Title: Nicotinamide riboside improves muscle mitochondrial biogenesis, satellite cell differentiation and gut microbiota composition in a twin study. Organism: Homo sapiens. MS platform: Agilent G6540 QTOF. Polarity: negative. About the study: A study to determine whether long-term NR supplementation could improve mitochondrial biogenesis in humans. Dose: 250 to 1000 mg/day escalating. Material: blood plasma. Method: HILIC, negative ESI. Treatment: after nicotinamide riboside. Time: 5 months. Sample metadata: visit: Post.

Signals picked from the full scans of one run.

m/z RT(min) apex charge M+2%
415.000 1.49 1.1e3 - -
871.006 1.49 1.1e3 - -
577.002 1.49 1.0e3 - -
648.995 1.49 1.0e3 - -
715.000 1.49 1.0e3 - -
530.998 1.50 1.4e3 - -
402.994 1.50 1.2e3 - -
493.002 1.50 1.2e3 - -
723.001 1.50 1.1e3 - -
254.989 1.50 1.0e3 - -
663.000 1.50 1.0e3 - -
639.000 1.50 1.0e3 - -
773.002 1.50 1.0e3 - -
761.006 1.50 1.0e3 - -
825.006 1.50 9.8e2 - -
660.993 1.50 9.2e2 - -
690.997 1.50 9.0e2 - -
304.991 1.50 8.9e2 - -
582.998 1.51 1.3e3 - -
346.995 1.51 1.3e3 - -
434.994 1.51 1.2e3 - -
526.997 1.51 1.2e3 - -
230.988 1.51 1.1e3 - -
693.001 1.51 1.1e3 - -
476.999 1.51 1.1e3 - -
733.004 1.51 1.0e3 - -
726.998 1.51 1.0e3 - -
372.996 1.52 1.4e3 - -
649.003 1.52 1.3e3 - -
222.765 1.52 1.1e3 - -
578.999 1.52 1.1e3 - -
429.001 1.52 9.8e2 - -
224.763 1.52 9.7e2 - -
614.994 1.52 9.2e2 - -
873.004 1.52 9.1e2 - -
432.996 1.53 1.5e3 - -
466.995 1.53 1.4e3 - -
437.000 1.53 1.2e3 - -
543.000 1.53 1.1e3 - -
786.997 1.53 9.3e2 - -
785.002 1.53 9.2e2 - -
386.997 1.54 1.4e3 - -
470.996 1.54 1.3e3 - -
314.993 1.54 1.3e3 - -
598.998 1.54 1.2e3 - -
383.001 1.54 1.0e3 - -
711.003 1.54 9.9e2 - -
384.999 1.55 1.2e3 - -
646.994 1.55 1.2e3 - -
654.999 1.55 1.1e3 - -
689.002 1.55 9.9e2 - -
742.999 1.55 9.3e2 - -
578.994 1.55 9.3e2 - -
785.006 1.55 9.0e2 - -
410.992 1.56 1.0e3 - -
322.993 1.57 1.3e3 - -
593.002 1.57 1.0e3 - -
554.994 1.58 1.1e3 - -
436.995 1.58 1.1e3 - -
238.130 1.58 1.0e3 - -
715.006 1.58 9.8e2 - -
279.038 1.59 1.4e3 - -
482.997 1.59 1.3e3 - -
272.993 1.59 9.0e2 - -
360.994 1.60 1.0e3 - -
380.994 1.61 1.1e3 - -
256.989 1.61 1.0e3 - -
280.987 1.61 1.0e3 - -
604.996 1.62 1.2e3 - -
622.996 1.62 1.2e3 - -
627.001 1.62 1.0e3 - -
398.996 1.62 1.0e3 - -
292.987 1.62 9.6e2 - -
657.009 1.62 9.3e2 - -
306.993 1.63 1.3e3 - -
364.997 1.63 1.1e3 - -
803.006 1.63 9.5e2 - -
474.989 1.64 1.3e3 - -
468.987 1.64 1.3e3 - -
274.992 1.64 1.1e3 - -
500.276 1.64 1.1e3 - -
388.993 1.64 1.1e3 - -
624.995 1.64 1.1e3 - -
673.000 1.65 1.1e3 - -
192.990 1.65 1.1e3 - -
492.995 1.65 1.1e3 - -
811.004 1.65 9.6e2 - -
282.998 1.65 9.4e2 - -
668.995 1.65 9.0e2 - -
488.997 1.66 1.2e3 - -
540.990 1.66 1.1e3 - -
630.999 1.66 1.1e3 - -
596.998 1.66 1.0e3 - -
823.005 1.66 9.4e2 - -
536.999 1.67 1.4e3 - -
520.995 1.67 1.3e3 - -
514.994 1.67 1.2e3 - -
590.998 1.67 1.1e3 - -
790.999 1.67 9.5e2 - -
809.005 1.67 9.4e2 - -
480.997 1.68 1.5e3 - -
340.994 1.68 1.1e3 - -
442.999 1.68 1.0e3 - -
560.996 1.69 1.3e3 - -
518.995 1.69 1.2e3 - -
684.992 1.69 1.1e3 - -
320.995 1.69 1.1e3 - -
417.001 1.69 1.1e3 - -
372.997 1.69 1.0e3 - -
619.007 1.69 9.8e2 - -
362.987 1.69 9.7e2 - -
444.993 1.70 1.2e3 - -
448.996 1.70 1.2e3 - -
528.997 1.70 1.2e3 - -
470.990 1.70 1.1e3 - -
685.000 1.70 1.0e3 - -
212.995 1.70 9.4e2 - -
359.072 1.70 9.3e2 - -
607.006 1.70 9.2e2 - -
330.993 1.70 9.1e2 - -
524.996 1.71 1.2e3 - -
404.997 1.71 1.2e3 - -
755.000 1.71 1.0e3 - -
360.992 1.71 9.6e2 - -
292.992 1.71 9.4e2 - -
747.003 1.71 9.3e2 - -
766.998 1.71 9.2e2 - -
384.990 1.72 1.4e3 - -
290.990 1.72 1.1e3 - -
492.990 1.72 1.1e3 - -
570.998 1.73 1.2e3 - -
476.279 1.73 1.2e3 - -
865.005 1.73 1.1e3 - -
416.993 1.73 1.1e3 - -
444.999 1.73 9.7e2 - -
410.997 1.73 9.2e2 - -
590.986 1.73 9.0e2 - -
636.996 1.74 1.2e3 - -
689.002 1.74 1.1e3 - -
428.993 1.74 1.0e3 - -
564.997 1.75 1.3e3 - -
454.998 1.75 1.2e3 - -
437.000 1.75 1.0e3 - -
709.009 1.75 9.9e2 - -
542.999 1.75 9.3e2 - -
777.003 1.75 9.3e2 - -
424.992 1.76 1.3e3 - -
679.001 1.76 1.1e3 - -
386.992 1.77 1.4e3 - -
472.997 1.77 1.4e3 - -
346.991 1.77 9.1e2 - -
671.006 1.78 1.3e3 - -
727.005 1.78 1.0e3 - -
729.004 1.79 1.1e3 - -
418.993 1.80 1.4e3 - -
707.003 1.80 1.2e3 - -
258.999 1.80 1.1e3 - -
594.995 1.80 9.8e2 - -
330.996 1.80 8.9e2 - -
733.002 1.81 1.1e3 1 -
755.004 1.81 1.1e3 - -
703.000 1.81 1.1e3 - -
683.000 1.81 1.0e3 - -
771.006 1.81 9.0e2 - -
555.001 1.82 1.2e3 - -
398.991 1.82 1.1e3 - -
670.999 1.82 1.1e3 - -
731.000 1.82 9.0e2 - -
314.990 1.83 1.3e3 - -
546.995 1.83 1.2e3 - -
508.995 1.83 1.1e3 - -
354.992 1.83 1.1e3 - -
412.996 1.83 1.0e3 - -
515.002 1.83 9.6e2 - -
589.001 1.84 1.4e3 - -
197.068 1.84 1.3e3 - -
745.003 1.84 1.2e3 - -
658.994 1.84 1.1e3 - -
734.998 1.84 1.0e3 - -
516.991 1.84 9.5e2 - -
576.999 1.85 1.1e3 - -
410.997 1.85 1.0e3 - -
777.006 1.85 9.6e2 - -
541.001 1.85 9.5e2 - -
478.996 1.86 1.2e3 - -
677.002 1.86 1.1e3 - -
595.004 1.86 1.1e3 - -
615.006 1.86 1.1e3 - -
496.997 1.86 1.0e3 - -
410.991 1.86 9.4e2 - -
912.998 1.86 9.2e2 - -
336.992 1.87 1.3e3 - -
368.988 1.87 1.3e3 - -
388.992 1.87 1.2e3 - -
592.998 1.87 1.0e3 - -
800.999 1.87 9.1e2 - -
374.991 1.88 1.4e3 - -
392.989 1.88 1.4e3 - -
737.003 1.88 1.4e3 - -
292.987 1.88 1.2e3 - -
565.000 1.88 1.2e3 - -
655.003 1.88 9.9e2 - -
373.001 1.88 9.3e2 - -
556.326 1.88 9.1e2 - -
306.997 1.89 1.4e3 - -
536.999 1.89 1.2e3 - -
500.997 1.89 1.1e3 - -
699.001 1.89 1.1e3 - -
524.998 1.89 9.9e2 - -
480.996 1.90 1.4e3 - -
344.984 1.90 1.3e3 - -
631.001 1.90 1.3e3 - -
616.998 1.90 1.2e3 - -
563.000 1.90 1.2e3 - -
687.002 1.90 1.2e3 - -
638.999 1.90 1.2e3 - -
119.036 1.90 1.0e3 - -
404.990 1.90 1.0e3 - -
775.004 1.90 9.8e2 - -
352.991 1.90 9.4e2 - -
384.996 1.91 1.3e3 - -
448.995 1.91 1.2e3 - -
342.991 1.91 1.0e3 - -
625.001 1.91 9.4e2 - -
428.996 1.91 9.1e2 - -
907.003 1.91 9.1e2 - -
612.998 1.92 1.4e3 - -
434.998 1.92 1.3e3 - -
316.990 1.92 9.9e2 - -
322.993 1.93 1.4e3 - -
568.999 1.93 1.1e3 - -
474.996 1.93 1.1e3 - -
779.005 1.93 1.0e3 - -
614.994 1.93 1.0e3 - -
542.996 1.93 9.9e2 - -
752.997 1.93 9.4e2 - -
396.990 1.93 9.3e2 - -
548.996 1.94 1.2e3 - -
364.992 1.94 1.2e3 - -
302.990 1.94 1.2e3 - -
582.996 1.94 1.1e3 - -
807.001 1.94 1.1e3 - -
511.000 1.94 1.1e3 - -
809.006 1.94 9.0e2 - -
380.990 1.94 9.0e2 - -
226.994 1.95 1.4e3 - -
666.997 1.95 1.3e3 - -
498.996 1.95 1.2e3 - -
669.000 1.95 1.1e3 - -
688.994 1.95 1.0e3 - -
865.004 1.95 9.7e2 - -
378.994 1.95 9.7e2 - -
298.996 1.95 9.4e2 - -
821.007 1.95 9.2e2 - -
430.997 1.96 1.2e3 - -
578.998 1.96 1.1e3 - -
769.004 1.96 1.1e3 - -
394.994 1.96 1.0e3 - -
250.992 1.96 9.7e2 - -
605.002 1.97 1.3e3 - -
498.999 1.97 1.2e3 - -
452.991 1.97 1.1e3 - -
634.999 1.97 1.1e3 - -
377.097 1.97 1.0e3 - -
797.002 1.97 9.0e2 - -
406.994 1.98 1.4e3 - -
370.995 1.98 1.3e3 - -
554.999 1.98 1.3e3 - -
588.991 1.98 1.2e3 - -
711.002 1.98 1.2e3 - -
581.000 1.98 1.1e3 - -
817.000 1.98 1.0e3 - -
743.002 1.98 8.9e2 - -
312.989 1.99 1.1e3 - -
433.001 1.99 1.1e3 - -
570.996 1.99 1.1e3 - -
284.997 1.99 9.5e2 - -
558.996 2.01 1.3e3 - -
316.992 2.01 1.2e3 - -
456.998 2.01 1.1e3 - -
500.996 2.01 1.1e3 - -
481.002 2.01 9.9e2 - -
647.000 2.01 9.9e2 - -
515.000 2.01 9.7e2 - -
783.004 2.01 9.0e2 - -
418.991 2.02 1.3e3 - -
256.987 2.02 1.3e3 - -
388.996 2.02 1.2e3 - -
460.994 2.02 1.1e3 - -
157.036 2.02 1.1e3 - -
560.990 2.02 1.1e3 - -
610.997 2.02 9.3e2 - -
819.004 2.02 8.9e2 - -
650.999 2.03 1.4e3 - -
341.000 2.03 1.3e3 - -
496.997 2.03 1.2e3 - -
396.995 2.03 1.1e3 - -
372.998 2.03 1.1e3 - -
295.029 2.03 1.1e3 - -
573.000 2.03 1.0e3 - -
298.996 2.03 1.0e3 - -
737.003 2.03 9.9e2 - -
476.995 2.03 9.5e2 - -
416.997 2.04 1.2e3 - -
492.996 2.04 1.1e3 - -
512.998 2.04 1.1e3 - -
449.001 2.04 9.6e2 - -
767.003 2.04 9.6e2 - -
763.010 2.04 9.3e2 - -
716.995 2.04 9.2e2 - -
528.989 2.04 9.2e2 - -
436.993 2.05 1.2e3 - -
587.002 2.05 1.1e3 - -
340.992 2.05 1.1e3 - -
564.992 2.05 1.1e3 - -
627.002 2.05 1.1e3 - -
428.996 2.05 1.0e3 - -
274.990 2.05 8.9e2 - -
644.998 2.06 1.2e3 - -
344.989 2.06 1.2e3 - -
520.997 2.06 1.1e3 - -
596.995 2.06 9.7e2 - -
833.009 2.06 9.0e2 - -
444.997 2.07 1.1e3 - -
576.995 2.08 1.2e3 - -
595.002 2.08 1.1e3 - -
561.002 2.08 1.0e3 - -
682.994 2.08 9.5e2 - -
709.002 2.08 9.3e2 - -
464.998 2.09 1.4e3 - -
324.993 2.09 1.3e3 - -
517.000 2.10 1.2e3 - -
853.002 2.10 1.1e3 - -
705.000 2.10 1.0e3 - -
392.993 2.10 1.0e3 - -
312.993 2.10 9.9e2 - -
556.991 2.10 9.4e2 - -
514.996 2.11 1.2e3 - -
334.990 2.11 1.1e3 - -
909.000 2.11 9.3e2 - -
661.000 2.12 1.2e3 - -
404.993 2.12 1.1e3 - -
800.995 2.12 9.4e2 - -
410.990 2.13 1.2e3 - -
294.989 2.13 1.1e3 - -
619.003 2.13 1.1e3 - -
242.989 2.13 9.2e2 - -
399.000 2.14 1.2e3 - -
598.999 2.15 1.3e3 - -
654.999 2.15 1.2e3 - -
721.004 2.15 1.0e3 - -
761.003 2.15 9.7e2 - -
792.997 2.15 9.3e2 - -
675.003 2.15 9.2e2 - -
572.994 2.16 1.3e3 - -
424.991 2.16 1.3e3 - -
438.990 2.16 1.1e3 - -
506.993 2.16 1.1e3 - -
795.003 2.16 9.7e2 - -
919.006 2.16 9.4e2 - -
340.997 2.17 1.3e3 - -
354.995 2.17 1.2e3 - -
382.998 2.17 1.1e3 - -
626.997 2.17 1.1e3 - -
292.990 2.17 1.0e3 - -
589.000 2.17 1.0e3 - -
605.003 2.17 1.0e3 - -
821.001 2.17 1.0e3 - -
316.995 2.17 9.7e2 - -
466.988 2.17 9.7e2 - -
405.001 2.18 1.0e3 - -
679.001 2.18 9.2e2 - -
306.992 2.18 9.1e2 - -
554.997 2.19 1.3e3 - -
673.001 2.19 1.2e3 - -
637.007 2.19 1.2e3 - -
691.000 2.19 1.1e3 - -
452.990 2.19 1.0e3 - -
546.999 2.19 1.0e3 - -
570.990 2.19 9.3e2 - -
378.995 2.20 1.0e3 - -
851.004 2.20 1.0e3 - -
500.999 2.20 1.0e3 - -
600.998 2.21 1.1e3 - -
778.998 2.21 1.1e3 - -
550.991 2.21 9.7e2 - -
510.989 2.21 9.6e2 - -
386.996 2.21 9.3e2 - -
861.011 2.21 8.9e2 - -
542.996 2.22 1.3e3 - -
430.992 2.22 1.1e3 - -
298.992 2.22 1.1e3 - -
528.999 2.22 1.1e3 - -
735.003 2.22 1.0e3 - -
631.005 2.22 9.5e2 - -
380.995 2.22 9.5e2 - -
657.000 2.23 1.0e3 - -
648.998 2.24 1.1e3 - -
604.997 2.24 1.1e3 - -
564.997 2.24 1.0e3 - -
